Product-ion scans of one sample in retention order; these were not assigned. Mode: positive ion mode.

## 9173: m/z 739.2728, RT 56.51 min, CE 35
mz:404.4025 int:31
mz:414.3525 int:117
mz:432.2726 int:999
mz:721.3373 int:20

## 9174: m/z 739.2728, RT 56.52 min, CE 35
mz:386.3347 int:19
mz:405.1962 int:18
mz:415.3616 int:133
mz:432.2369 int:466
mz:433.2520 int:999
mz:652.8230 int:17
mz:681.8914 int:15
mz:718.1011 int:10
mz:722.0020 int:62

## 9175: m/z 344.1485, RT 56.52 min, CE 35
mz:144.9873 int:88
mz:176.9621 int:999
mz:283.0928 int:13
mz:284.1121 int:10
mz:316.2137 int:12
mz:325.3152 int:59
mz:326.2683 int:43
mz:329.1932 int:11

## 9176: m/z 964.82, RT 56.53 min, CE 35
mz:412.1602 int:276
mz:451.1234 int:580
mz:828.3503 int:536
mz:859.9780 int:894
mz:900.2149 int:588
mz:901.3906 int:730
mz:903.1642 int:999
mz:919.8356 int:346
mz:920.9068 int:826
mz:932.2633 int:450

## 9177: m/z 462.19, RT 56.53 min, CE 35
mz:308.1088 int:281
mz:349.1284 int:299
mz:397.2717 int:312
mz:416.8962 int:469
mz:418.3078 int:348
mz:426.4829 int:531
mz:427.2854 int:280
mz:443.9980 int:999
mz:445.1536 int:554
mz:445.8431 int:408

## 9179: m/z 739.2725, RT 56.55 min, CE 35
mz:308.1175 int:14
mz:404.3422 int:20
mz:414.2665 int:115
mz:432.2331 int:999
mz:720.9501 int:14

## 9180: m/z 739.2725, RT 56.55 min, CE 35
mz:309.1573 int:34
mz:371.7794 int:14
mz:388.3840 int:24
mz:400.4911 int:15
mz:414.3409 int:17
mz:415.3812 int:118
mz:432.2825 int:542
mz:433.3317 int:999
mz:473.2312 int:15
mz:722.1559 int:65

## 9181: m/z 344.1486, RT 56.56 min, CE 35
mz:145.0210 int:55
mz:177.0590 int:999
mz:295.2235 int:11
mz:302.0760 int:10
mz:302.8744 int:14
mz:326.3278 int:25
mz:327.2756 int:12

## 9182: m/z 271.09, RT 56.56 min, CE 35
mz:155.0049 int:18
mz:175.0777 int:28
mz:179.9685 int:80
mz:193.1883 int:152
mz:207.1162 int:999
mz:211.0845 int:32
mz:224.0816 int:817
mz:225.0991 int:297
mz:226.7614 int:28
mz:253.0736 int:196

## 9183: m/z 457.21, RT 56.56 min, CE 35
mz:339.3110 int:126
mz:344.1919 int:999
mz:368.4402 int:26
mz:399.2799 int:60
mz:411.1175 int:49
mz:425.1020 int:46
mz:426.9640 int:35
mz:429.3839 int:32
mz:437.7339 int:48
mz:439.3641 int:184

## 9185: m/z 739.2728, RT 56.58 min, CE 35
mz:327.1665 int:15
mz:329.0861 int:21
mz:390.2271 int:21
mz:404.3544 int:35
mz:405.3950 int:23
mz:414.2577 int:49
mz:415.3812 int:112
mz:432.2376 int:400
mz:433.3170 int:999
mz:722.3645 int:51

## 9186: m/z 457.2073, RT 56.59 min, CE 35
mz:277.3354 int:48
mz:309.2275 int:57
mz:318.9938 int:49
mz:322.0590 int:83
mz:344.1648 int:999
mz:369.4395 int:67
mz:397.3189 int:60
mz:439.2570 int:198
mz:440.8026 int:112
mz:442.9625 int:128

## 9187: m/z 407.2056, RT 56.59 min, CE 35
mz:245.2751 int:12
mz:309.1504 int:22
mz:310.2025 int:15
mz:348.1247 int:22
mz:371.2951 int:52
mz:389.1465 int:999
mz:390.0218 int:34
mz:392.0978 int:16
mz:397.4900 int:27
mz:398.3702 int:25

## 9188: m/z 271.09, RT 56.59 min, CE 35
mz:147.0928 int:17
mz:180.1085 int:95
mz:193.0969 int:108
mz:206.0006 int:28
mz:207.0704 int:999
mz:224.0045 int:647
mz:225.0978 int:277
mz:228.9910 int:31
mz:235.2318 int:20
mz:253.0500 int:245

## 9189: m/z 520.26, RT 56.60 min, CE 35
mz:269.1686 int:352
mz:377.3704 int:520
mz:421.3447 int:287
mz:430.9977 int:558
mz:465.6826 int:209
mz:485.3289 int:554
mz:498.0905 int:999
mz:502.1642 int:919
mz:503.2852 int:891
mz:505.0595 int:244

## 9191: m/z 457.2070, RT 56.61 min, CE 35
mz:281.3355 int:28
mz:292.0461 int:24
mz:344.2183 int:999
mz:364.2905 int:29
mz:368.9648 int:31
mz:389.0987 int:33
mz:409.2970 int:33
mz:438.3715 int:79
mz:439.2935 int:191
mz:448.4148 int:61

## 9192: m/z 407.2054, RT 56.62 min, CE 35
mz:253.0403 int:33
mz:305.3159 int:27
mz:342.0926 int:22
mz:343.6849 int:18
mz:371.2050 int:141
mz:389.1607 int:999
mz:390.4121 int:28
mz:392.2210 int:17
mz:393.4412 int:24
mz:399.0739 int:30

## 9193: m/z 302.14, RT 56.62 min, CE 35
mz:111.9986 int:43
mz:267.1074 int:17
mz:284.1208 int:999
mz:285.0798 int:43

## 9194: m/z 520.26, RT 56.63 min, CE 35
mz:255.1770 int:222
mz:284.8928 int:221
mz:424.2065 int:487
mz:463.4714 int:271
mz:474.4267 int:592
mz:477.1819 int:270
mz:484.7121 int:400
mz:488.3245 int:347
mz:502.0318 int:743
mz:503.4001 int:999

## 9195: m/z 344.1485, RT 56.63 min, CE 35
mz:145.0445 int:52
mz:161.0085 int:12
mz:177.0738 int:767
mz:178.0421 int:999
mz:208.1196 int:22
mz:285.2200 int:12
mz:317.2867 int:39
mz:327.2993 int:90
mz:328.3849 int:49

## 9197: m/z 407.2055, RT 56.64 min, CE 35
mz:251.0396 int:17
mz:264.7878 int:11
mz:334.9937 int:34
mz:340.9983 int:36
mz:389.0945 int:999
mz:389.7155 int:29

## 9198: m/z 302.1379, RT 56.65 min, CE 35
mz:111.9753 int:41
mz:253.0671 int:12
mz:267.3131 int:16
mz:284.1447 int:999
mz:284.9753 int:28

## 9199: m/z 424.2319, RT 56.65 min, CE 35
mz:305.1339 int:14
mz:365.7399 int:59
mz:389.1791 int:175
mz:402.2745 int:11
mz:406.3834 int:140
mz:407.1100 int:999
mz:409.1872 int:19

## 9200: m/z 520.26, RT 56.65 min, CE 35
mz:385.1395 int:341
mz:388.4443 int:308
mz:394.4410 int:208
mz:401.0490 int:206
mz:420.6995 int:300
mz:468.8196 int:252
mz:485.3152 int:249
mz:491.9891 int:999
mz:496.9469 int:210
mz:502.1890 int:947

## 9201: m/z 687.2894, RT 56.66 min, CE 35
mz:298.3683 int:481
mz:510.1400 int:999
mz:669.1519 int:654

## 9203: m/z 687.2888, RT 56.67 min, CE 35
mz:344.1504 int:999
mz:383.0006 int:412
mz:515.3304 int:529
mz:531.0173 int:250
mz:548.2175 int:462
mz:551.2213 int:309
mz:651.0030 int:918
mz:655.5728 int:275
mz:668.8430 int:349
mz:669.7198 int:224

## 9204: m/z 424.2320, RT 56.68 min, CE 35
mz:292.0587 int:14
mz:311.1641 int:11
mz:333.7966 int:16
mz:337.1194 int:11
mz:369.7563 int:11
mz:378.2947 int:12
mz:383.0586 int:16
mz:388.1295 int:32
mz:389.2346 int:138
mz:407.0763 int:999

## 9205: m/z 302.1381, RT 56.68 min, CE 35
mz:111.9486 int:37
mz:284.1572 int:999
mz:285.0950 int:12

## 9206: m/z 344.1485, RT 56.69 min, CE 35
mz:117.8928 int:16
mz:144.9913 int:82
mz:145.9549 int:50
mz:177.0063 int:999
mz:177.9986 int:682
mz:191.1150 int:18
mz:231.0771 int:15
mz:285.1683 int:12
mz:313.1920 int:14
mz:327.1772 int:70

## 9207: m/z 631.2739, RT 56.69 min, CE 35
mz:183.1792 int:13
mz:569.3170 int:38
mz:581.3205 int:23
mz:599.4266 int:999
mz:613.1644 int:10

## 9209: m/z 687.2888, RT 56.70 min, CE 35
mz:236.1960 int:98
mz:329.7890 int:76
mz:344.2244 int:999
mz:431.3425 int:95
mz:519.2840 int:188
mz:568.5982 int:98
mz:598.0733 int:126
mz:649.2537 int:540
mz:668.8297 int:93
mz:669.5792 int:245

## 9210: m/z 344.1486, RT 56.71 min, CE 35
mz:145.0288 int:59
mz:145.8813 int:27
mz:177.0083 int:999
mz:177.9894 int:528
mz:191.1522 int:16
mz:313.1271 int:19
mz:326.4008 int:27
mz:327.2890 int:34

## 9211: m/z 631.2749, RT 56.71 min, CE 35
mz:569.2957 int:28
mz:581.4135 int:28
mz:599.3369 int:999

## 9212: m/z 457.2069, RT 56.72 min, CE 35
mz:344.2371 int:411
mz:345.1413 int:999
mz:385.2115 int:177
mz:386.1949 int:309
mz:396.3633 int:168
mz:412.3581 int:249
mz:430.1672 int:359
mz:439.3230 int:217
mz:440.1208 int:821
mz:449.7942 int:235

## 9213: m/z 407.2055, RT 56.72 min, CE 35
mz:237.0976 int:295
mz:282.9409 int:41
mz:323.0743 int:60
mz:359.1421 int:47
mz:367.0832 int:42
mz:372.1609 int:117
mz:376.9269 int:44
mz:390.1357 int:999
mz:391.3553 int:124
mz:394.4236 int:40

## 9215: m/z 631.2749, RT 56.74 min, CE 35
mz:569.5052 int:42
mz:581.3948 int:17
mz:599.3192 int:999
mz:613.2519 int:22

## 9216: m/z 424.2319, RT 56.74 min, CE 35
mz:311.3672 int:22
mz:326.3336 int:13
mz:337.3249 int:12
mz:363.3037 int:23
mz:377.9461 int:21
mz:388.1540 int:29
mz:389.2501 int:158
mz:394.3824 int:17
mz:406.4092 int:366
mz:407.1560 int:999

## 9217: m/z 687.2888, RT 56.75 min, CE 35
mz:344.1188 int:841
mz:345.1989 int:537
mz:545.1838 int:505
mz:550.1898 int:744
mz:556.6680 int:452
mz:629.6877 int:541
mz:655.3996 int:430
mz:656.3660 int:999
mz:669.7076 int:759
mz:671.3960 int:639

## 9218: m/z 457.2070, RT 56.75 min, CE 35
mz:294.9119 int:140
mz:308.1249 int:103
mz:344.2470 int:600
mz:345.1479 int:999
mz:353.7777 int:137
mz:381.2946 int:169
mz:418.2853 int:203
mz:421.7299 int:234
mz:427.1332 int:141
mz:440.2694 int:332

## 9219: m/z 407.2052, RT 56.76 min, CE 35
mz:127.1528 int:248
mz:177.1146 int:66
mz:237.0098 int:416
mz:280.2037 int:60
mz:314.3364 int:118
mz:359.9636 int:101
mz:365.1160 int:79
mz:377.2340 int:91
mz:390.1621 int:999
mz:391.1957 int:239

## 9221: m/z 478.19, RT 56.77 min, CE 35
mz:179.1025 int:14
mz:193.0953 int:231
mz:282.2766 int:19
mz:284.1594 int:138
mz:338.3976 int:27
mz:343.1271 int:17
mz:357.0178 int:999
mz:440.2880 int:16
mz:443.1030 int:31
mz:460.2091 int:72

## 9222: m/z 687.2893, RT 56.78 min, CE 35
mz:445.2959 int:393
mz:536.3692 int:228
mz:568.3597 int:302
mz:578.3120 int:512
mz:601.3892 int:240
mz:635.5922 int:313
mz:656.4004 int:868
mz:664.8116 int:528
mz:669.5627 int:273
mz:670.3511 int:999

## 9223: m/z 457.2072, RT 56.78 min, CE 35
mz:344.2440 int:818
mz:345.2854 int:999
mz:370.3183 int:108
mz:385.1516 int:224
mz:391.3622 int:87
mz:399.6916 int:85
mz:426.9369 int:242
mz:434.7858 int:113
mz:439.7272 int:286
mz:440.4836 int:312

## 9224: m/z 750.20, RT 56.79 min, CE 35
mz:421.1656 int:386
mz:601.4478 int:318
mz:609.6761 int:365
mz:708.0897 int:278
mz:712.8486 int:405
mz:714.3897 int:999
mz:718.3759 int:371
mz:726.9178 int:464
mz:732.5137 int:550
mz:736.9208 int:649

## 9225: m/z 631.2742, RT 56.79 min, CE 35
mz:340.7630 int:15
mz:569.3187 int:27
mz:570.2516 int:34
mz:595.7603 int:36
mz:599.6025 int:148
mz:600.3856 int:999
mz:607.7166 int:13
mz:614.3646 int:34

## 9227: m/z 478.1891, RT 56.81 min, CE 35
mz:192.9604 int:230
mz:283.9976 int:69
mz:357.0358 int:999
mz:441.7230 int:12
mz:459.0426 int:15
mz:460.3273 int:59
mz:461.4705 int:19
mz:463.2842 int:12

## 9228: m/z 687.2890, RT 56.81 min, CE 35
mz:345.1562 int:309
mz:416.7820 int:491
mz:600.5512 int:350
mz:614.6033 int:432
mz:649.9877 int:513
mz:656.6618 int:312
mz:660.6983 int:554
mz:666.4528 int:340
mz:670.2261 int:513
mz:671.8359 int:999

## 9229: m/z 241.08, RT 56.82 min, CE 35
mz:149.9913 int:999
mz:162.9790 int:602
mz:176.0116 int:386
mz:177.1097 int:94
mz:183.0538 int:37
mz:193.9389 int:989
mz:194.9824 int:753
mz:205.1202 int:55
mz:211.0548 int:79
mz:223.0744 int:291

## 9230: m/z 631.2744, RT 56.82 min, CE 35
mz:449.3850 int:10
mz:569.3542 int:11
mz:570.2700 int:47
mz:599.4808 int:124
mz:600.3445 int:999
mz:613.8027 int:19
mz:614.4804 int:21
mz:615.9266 int:13

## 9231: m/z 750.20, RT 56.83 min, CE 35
mz:478.2362 int:310
mz:624.4525 int:325
mz:640.9833 int:347
mz:646.4741 int:373
mz:652.1905 int:314
mz:689.5035 int:425
mz:723.0848 int:343
mz:729.8026 int:674
mz:732.3138 int:360
mz:736.8574 int:999

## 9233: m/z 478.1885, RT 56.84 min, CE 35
mz:179.0798 int:14
mz:193.1340 int:217
mz:284.1814 int:80
mz:357.0421 int:999
mz:442.4921 int:14
mz:446.4939 int:10
mz:450.4516 int:16
mz:459.3732 int:19
mz:460.3146 int:68
mz:463.3253 int:14

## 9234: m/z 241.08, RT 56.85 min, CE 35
mz:150.0192 int:932
mz:150.9576 int:73
mz:163.0527 int:661
mz:176.0082 int:340
mz:177.1398 int:49
mz:187.0467 int:24
mz:193.9122 int:999
mz:195.0611 int:553
mz:210.9831 int:77
mz:223.0749 int:227

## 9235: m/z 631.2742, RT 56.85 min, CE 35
mz:558.4749 int:23
mz:570.3886 int:36
mz:581.6251 int:14
mz:599.3510 int:101
mz:600.3375 int:999
mz:614.0775 int:17

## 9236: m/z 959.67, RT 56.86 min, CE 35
mz:512.8276 int:221
mz:748.4608 int:334
mz:778.8978 int:999
mz:783.0259 int:353
mz:784.9874 int:154
mz:798.8343 int:502
mz:923.4587 int:70
mz:938.0472 int:672

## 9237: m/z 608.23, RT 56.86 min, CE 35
mz:217.1616 int:999
mz:432.4109 int:359
mz:442.3030 int:244
mz:461.1729 int:250
mz:463.2942 int:230
mz:464.2344 int:405
mz:505.2870 int:247
mz:570.6522 int:640
mz:580.7766 int:331
mz:591.5193 int:217

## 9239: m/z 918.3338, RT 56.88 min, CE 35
mz:464.5189 int:47
mz:570.5798 int:183
mz:593.2374 int:217
mz:611.2283 int:999
mz:648.3156 int:55
mz:678.0915 int:95
mz:855.3175 int:111
mz:872.3162 int:102
mz:881.9482 int:202
mz:901.9398 int:196

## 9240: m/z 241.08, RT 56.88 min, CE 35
mz:150.0026 int:999
mz:151.1701 int:62
mz:163.1325 int:640
mz:176.0675 int:282
mz:177.1811 int:57
mz:181.1105 int:42
mz:194.0709 int:847
mz:195.0511 int:563
mz:211.1102 int:67
mz:223.1402 int:269

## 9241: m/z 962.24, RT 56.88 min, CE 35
mz:418.3432 int:423
mz:595.9991 int:264
mz:642.6854 int:527
mz:670.3138 int:216
mz:854.2474 int:502
mz:925.8165 int:267
mz:926.4473 int:271
mz:934.5148 int:999
mz:935.8209 int:153
mz:947.7310 int:797

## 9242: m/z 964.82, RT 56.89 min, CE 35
mz:456.4808 int:614
mz:601.8460 int:254
mz:602.8955 int:867
mz:768.7657 int:327
mz:779.6503 int:653
mz:790.0742 int:270
mz:812.5394 int:716
mz:856.7527 int:366
mz:922.1655 int:999
mz:924.6224 int:852

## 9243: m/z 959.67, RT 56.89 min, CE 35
mz:495.0500 int:325
mz:688.3539 int:408
mz:691.6014 int:742
mz:785.1931 int:400
mz:893.1307 int:746
mz:898.2472 int:999
mz:903.1011 int:264
mz:914.3842 int:444
mz:920.9649 int:639
mz:941.9348 int:476

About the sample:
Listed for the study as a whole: food metagenome, blank sample
Acquired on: LTQ-FT (Thermo Fisher Scientific)
Sample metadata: organism: food metagenome; food: Pork sausage Vienna
Project: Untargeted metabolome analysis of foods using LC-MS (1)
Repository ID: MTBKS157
